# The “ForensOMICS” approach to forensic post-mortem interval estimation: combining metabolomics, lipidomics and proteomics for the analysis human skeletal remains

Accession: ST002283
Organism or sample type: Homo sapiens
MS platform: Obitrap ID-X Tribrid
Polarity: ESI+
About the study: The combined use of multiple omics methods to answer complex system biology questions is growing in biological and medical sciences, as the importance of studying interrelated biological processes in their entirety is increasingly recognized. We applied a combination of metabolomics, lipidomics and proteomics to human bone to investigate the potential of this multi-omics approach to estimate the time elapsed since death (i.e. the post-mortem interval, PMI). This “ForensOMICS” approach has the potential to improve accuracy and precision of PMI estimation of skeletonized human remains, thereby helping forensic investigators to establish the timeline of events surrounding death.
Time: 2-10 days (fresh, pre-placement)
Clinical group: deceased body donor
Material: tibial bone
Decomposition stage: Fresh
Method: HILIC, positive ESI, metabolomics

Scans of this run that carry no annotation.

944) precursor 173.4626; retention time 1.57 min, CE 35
big peaks (>30%): 147.3613,173.4591,147.3509,147.3715,59.3550,147.3409,52.9427,147.3812,61.8018,84.9268,113.8751,89.6883,92.2754,69.2829,88.7826.

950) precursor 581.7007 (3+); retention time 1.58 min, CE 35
big peaks (>30%): 173.4630,147.3561,537.5343,829.9397,147.3654,147.3471,673.9684,746.3704,886.0934,177.1115,1172.1698,147.3748,303.6021,447.0335,1127.9178,288.2977,293.9255,147.3902,147.3394,173.4554,167.4167,180.1035,157.8064,165.5003,174.7271,176.7493.

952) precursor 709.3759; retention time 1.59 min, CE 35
big peaks (>30%): 664.4604,496.2718,440.2091,608.3972,552.3345,495.2687,439.2054,383.1431,384.1466. mid-size peaks (5-30%): 327.0794,551.3311,328.0829,607.3945,663.4567.

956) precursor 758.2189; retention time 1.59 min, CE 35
big peaks (>30%): 299.0604,300.0614,301.0584,360.0278,355.0683,285.0089,167.0546,359.0277,149.0442,225.0416,281.0508,431.0847,361.0268,302.0616. mid-size peaks (5-30%): 506.1031,619.5480,392.0771,91.0569,221.0829,156.9563,133.0852,126.1460,116.1570,143.9906,114.9414.

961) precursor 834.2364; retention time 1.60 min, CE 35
big peaks (>30%): 355.0688,357.0663,299.0603,356.0687,285.0086. mid-size peaks (5-30%): 239.0935,359.0268,149.0441,281.0504,225.0420,167.0546,91.0568,221.0840,645.8302,184.2001,119.0189,88.8766,104.9465.

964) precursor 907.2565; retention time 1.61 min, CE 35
big peaks (>30%): 359.0274,299.0606,429.0876,355.0687,149.0443,239.0941,418.9911,221.0840,225.0418,776.6033,412.3099,267.2289,430.0893,431.0855,397.3515,301.0568. mid-size peaks (5-30%): 442.0234,147.8288,255.3088,247.1635,104.8816,126.1491.

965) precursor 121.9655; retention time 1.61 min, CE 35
big peaks (>30%): 117.9413,70.0718.

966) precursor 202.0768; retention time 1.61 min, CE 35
big peaks (>30%): 202.0768. mid-size peaks (5-30%): 173.4648,173.4553. small peaks (<5%): 59.3430,54.9029,183.7874,88.3862,52.5031.

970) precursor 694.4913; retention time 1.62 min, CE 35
big peaks (>30%): 663.4504,495.2645,551.3271,439.2018,383.1399,607.3901. mid-size peaks (5-30%): 327.0759,361.8397,370.6657,134.0200,450.2338.

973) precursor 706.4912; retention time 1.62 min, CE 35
big peaks (>30%): 495.2686,663.4570,439.2060,607.3934,383.1432,551.3306. mid-size peaks (5-30%): 327.0781,239.0137,428.7371,302.8119,207.7689,578.2042,499.3333,218.8904,107.1163.

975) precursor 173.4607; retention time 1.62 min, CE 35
big peaks (>30%): 173.4592. mid-size peaks (5-30%): 154.4896,87.7875,82.6643,119.1951,76.6007,98.4807,98.8237,69.6263.

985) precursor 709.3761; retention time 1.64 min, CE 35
big peaks (>30%): 664.4604,608.3971,496.2721. mid-size peaks (5-30%): 552.3347,440.2092,495.2683,383.1430,439.2054,384.1466,607.3940,551.3316,663.4570. small peaks (<5%): 327.0799.
